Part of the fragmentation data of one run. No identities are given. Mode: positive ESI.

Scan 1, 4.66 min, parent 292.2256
55.055:6 61.002:6 73.922:6 80.948:14 81.070:8 83.906:6 90.977:9 93.070:6 95.049:8 97.065:10 106.895:7 119.086:8 121.101:8 138.929:8 149.855:6 163.112:17 165.127:10 177.127:12 182.851:7 206.031:6 275.200:14 276.204:8 277.216:15 292.224:100

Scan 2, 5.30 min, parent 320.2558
62.000:2 63.085:2 63.982:2 73.913:2 80.949:6 90.977:4 91.888:3 184.889:3 320.257:100

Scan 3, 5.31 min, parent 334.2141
64.908:5 80.948:13 81.019:52 90.977:21 91.889:4 94.027:48 108.042:11 124.865:4 151.097:14 154.833:4 158.965:4 165.112:5 166.084:10 180.099:19 194.115:8 220.131:100 234.146:7 242.765:5 271.810:4 318.240:10 334.214:43

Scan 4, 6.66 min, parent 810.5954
86.097:22 125.000:9 146.982:27 184.073:100 185.077:8 215.174:4 264.269:4 408.393:4 491.751:4 535.272:4 785.923:5

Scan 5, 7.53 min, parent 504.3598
57.071:11 66.976:6 79.985:7 91.887:14 221.126:7 231.014:7 235.052:24 291.114:55 292.117:9 347.177:100 348.181:29 403.239:28 404.073:7 404.242:9 440.873:7 459.299:9

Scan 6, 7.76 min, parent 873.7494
252.268:17 264.268:100 265.272:16 282.279:5

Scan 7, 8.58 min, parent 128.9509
77.999:14 86.007:7 87.005:100 96.010:9 111.969:5 113.964:70

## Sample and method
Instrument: Q Exactive
Study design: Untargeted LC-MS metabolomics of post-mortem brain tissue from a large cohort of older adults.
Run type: blank
Title: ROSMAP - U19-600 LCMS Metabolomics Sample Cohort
